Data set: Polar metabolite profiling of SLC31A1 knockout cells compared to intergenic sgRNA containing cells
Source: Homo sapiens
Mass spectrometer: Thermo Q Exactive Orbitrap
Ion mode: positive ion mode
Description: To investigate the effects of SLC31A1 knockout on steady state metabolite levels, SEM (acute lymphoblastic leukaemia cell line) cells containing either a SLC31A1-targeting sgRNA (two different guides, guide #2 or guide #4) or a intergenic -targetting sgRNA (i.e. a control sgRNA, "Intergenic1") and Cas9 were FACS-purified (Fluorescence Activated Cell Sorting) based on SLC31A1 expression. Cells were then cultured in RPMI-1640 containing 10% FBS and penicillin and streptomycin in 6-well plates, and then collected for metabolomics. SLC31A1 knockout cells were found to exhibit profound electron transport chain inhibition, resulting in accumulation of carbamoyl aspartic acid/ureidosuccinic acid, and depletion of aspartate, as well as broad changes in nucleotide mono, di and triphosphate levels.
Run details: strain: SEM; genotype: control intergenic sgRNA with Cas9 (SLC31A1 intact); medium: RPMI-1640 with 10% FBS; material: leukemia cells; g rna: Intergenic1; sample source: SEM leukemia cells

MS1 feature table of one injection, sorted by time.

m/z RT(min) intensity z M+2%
233.066 8.61 2.5e5 - -
191.066 8.61 2.0e5 - -
179.034 8.61 1.9e5 - -
188.055 8.61 1.8e5 - -
293.010 8.61 1.7e5 - -
344.994 8.61 1.6e5 - -
183.086 8.61 1.3e5 - -
257.066 8.61 1.3e5 - -
440.943 8.61 1.3e5 - -
193.095 8.61 1.2e5 - -
268.103 8.61 1.2e5 - -
347.058 8.61 1.2e5 - -
169.049 8.61 1.1e5 - -
203.055 8.62 9.2e5 1 -
263.076 8.62 5.0e5 - -
227.055 8.62 4.8e5 - -
209.044 8.62 3.4e5 - -
393.049 8.62 2.7e5 - -
157.050 8.62 2.5e5 - -
139.039 8.62 2.3e5 - -
707.074 8.62 2.2e5 - -
263.087 8.62 2.2e5 - -
495.062 8.62 2.0e5 - -
201.039 8.62 1.8e5 - -
405.062 8.62 1.7e5 - -
364.016 8.62 1.6e5 - -
264.071 8.62 1.5e5 - -
389.056 8.62 1.3e5 - -
342.102 8.62 1.2e5 - -
296.097 8.62 1.2e5 - -
605.062 8.62 1.1e5 - -
181.037 8.62 1.0e5 - -
338.050 8.64 9.5e5 - -
717.059 8.64 9.1e5 - -
709.071 8.64 9.0e5 - -
446.053 8.64 8.5e5 - -
340.047 8.64 8.3e5 - -
444.056 8.64 8.0e5 - -
499.056 8.64 6.9e5 - -
497.059 8.64 5.8e5 - -
448.050 8.64 5.7e5 - -
156.029 8.64 5.7e5 - -
501.054 8.64 5.3e5 - -
336.053 8.64 5.0e5 - -
174.040 8.64 4.3e5 - -
719.056 8.64 3.9e5 - -
179.040 8.64 3.7e5 - -
177.043 8.64 3.6e5 - -
167.034 8.64 3.2e5 - -
285.047 8.64 3.1e5 - -
391.052 8.64 3.0e5 - -
342.044 8.64 3.0e5 - -
442.059 8.64 3.0e5 - -
214.032 8.64 2.9e5 - -
210.061 8.64 2.7e5 - -
503.050 8.64 2.5e5 - -
450.047 8.64 2.3e5 - -
401.214 8.64 2.2e5 - -
287.044 8.64 2.1e5 - -
236.998 8.64 1.9e5 - -
395.046 8.64 1.9e5 - -
660.062 8.64 1.8e5 - -
283.050 8.64 1.7e5 - -
658.065 8.64 1.7e5 - -
113.023 8.64 1.7e5 - -
151.039 8.64 1.6e5 - -
171.029 8.64 1.6e5 - -
607.060 8.64 1.5e5 - -
125.023 8.64 1.5e5 - -
721.053 8.64 1.4e5 - -
552.059 8.64 1.4e5 - -
121.028 8.64 1.3e5 - -
662.059 8.64 1.3e5 - -
155.034 8.66 4.0e5 - -
185.044 8.66 3.8e5 - -
174.998 8.66 3.4e5 - -
197.045 8.66 3.0e5 - -
198.097 8.66 2.3e5 - -
205.118 8.66 1.8e5 - -
187.108 8.66 1.7e5 - -
338.341 8.66 1.7e5 - -
312.092 8.66 1.6e5 - -
183.029 8.66 1.3e5 - -
127.039 8.66 1.2e5 - -
85.028 8.66 1.2e5 - -
344.041 8.66 1.2e5 - -
215.016 8.66 1.1e5 - -
218.066 8.68 9.2e5 - -
238.092 8.68 5.8e5 - -
302.070 8.68 4.9e5 - -
143.034 8.68 4.7e5 - -
291.068 8.68 2.1e5 - -
221.065 8.68 2.1e5 - -
146.045 8.68 2.0e5 - -
251.988 8.68 1.6e5 - -
212.077 8.68 1.3e5 - -
277.053 8.68 1.3e5 - -
319.063 8.68 1.3e5 - -
301.074 8.68 1.2e5 - -
206.066 8.70 1.0e6 - -
274.092 8.70 8.6e5 1 -
236.014 8.70 5.4e5 - -
261.058 8.70 4.6e5 - -
314.084 8.70 3.6e5 - -
292.102 8.70 3.2e5 - -
307.026 8.70 2.3e5 - -
228.049 8.70 1.7e5 - -
176.055 8.70 1.4e5 - -
172.097 8.70 1.3e5 - -
132.077 8.72 8.9e5 - -
285.058 8.72 7.9e5 - -
148.060 8.72 6.2e5 - -
212.105 8.72 5.9e5 - -
183.076 8.72 5.4e5 - -
130.050 8.72 4.2e5 - -
323.071 8.72 3.9e5 - -
215.094 8.72 3.4e5 - -
212.109 8.72 3.3e5 - -
213.087 8.72 3.3e5 - -
128.034 8.72 3.3e5 - -
273.058 8.72 2.0e5 - -
186.040 8.72 1.7e5 - -
118.050 8.72 1.6e5 - -
220.095 8.72 1.0e5 - -
112.039 8.74 4.3e5 - -
191.102 8.74 2.9e5 - -
168.066 8.74 2.7e5 - -
275.135 8.74 2.2e5 - -
261.121 8.74 1.8e5 - -
275.123 8.74 1.7e5 - -
182.033 8.74 1.7e5 - -
328.113 8.74 1.6e5 - -
277.179 8.74 1.5e5 - -
230.113 8.74 1.4e5 - -
317.181 8.74 1.4e5 - -
228.050 8.74 1.3e5 - -
310.049 8.74 1.1e5 - -
375.198 8.76 5.0e5 - -
332.146 8.76 4.0e5 - -
122.024 8.76 2.6e5 - -
250.988 8.76 2.5e5 - -
117.075 8.76 1.9e5 - -
263.123 8.76 1.7e5 - -
287.087 8.76 1.2e5 - -
234.185 8.76 1.2e5 - -
165.080 8.78 4.4e5 - -
332.095 8.78 2.6e5 - -
165.066 8.78 1.4e5 - -
313.143 8.78 1.0e5 - -
170.045 8.80 7.5e5 - -
218.114 8.80 3.6e5 - -
277.102 8.80 3.0e5 - -
129.139 8.80 3.0e5 - -
268.036 8.80 2.6e5 - -
165.146 8.80 2.0e5 - -
165.094 8.82 3.7e5 - -
124.073 8.82 3.2e5 - -
259.024 8.82 2.2e5 - -
137.071 8.82 1.8e5 - -
82.014 8.82 1.1e5 - -
146.165 8.84 1.1e6 - -
361.087 8.84 5.0e5 - -
231.047 8.84 4.6e5 - -
98.984 8.84 2.9e5 - -
89.068 8.84 2.1e5 - -
82.052 8.84 1.9e5 - -
191.111 8.84 1.3e5 - -
74.096 8.86 1.0e6 - -
157.074 8.86 5.8e5 - -
310.113 8.86 3.8e5 - -
414.064 8.86 3.6e5 - -
117.082 8.86 3.1e5 - -
88.060 8.86 2.9e5 - -
100.055 8.86 2.4e5 - -
138.066 8.86 1.7e5 - -
225.050 8.86 1.6e5 - -
178.059 8.86 1.5e5 - -
117.076 8.88 7.5e5 - -
284.106 8.88 7.2e5 - -
132.072 8.88 7.2e5 - -
294.109 8.88 6.1e5 - -
258.132 8.88 4.2e5 - -
135.102 8.88 2.9e5 - -
221.018 8.88 2.1e5 - -
290.134 8.88 1.9e5 - -
252.127 8.88 1.8e5 - -
270.110 8.88 1.7e5 - -
166.062 8.88 1.4e5 - -
376.175 8.88 1.1e5 - -
257.999 8.89 8.3e5 - -
258.128 8.89 7.1e5 - -
135.095 8.89 6.3e5 - -
167.092 8.89 4.0e5 - -
390.059 8.89 2.6e5 - -
283.109 8.89 2.2e5 - -
99.055 8.89 2.0e5 - -
165.030 8.89 2.0e5 - -
133.074 8.91 1.0e6 - -
296.065 8.91 3.7e5 - -
114.066 8.91 3.7e5 - -
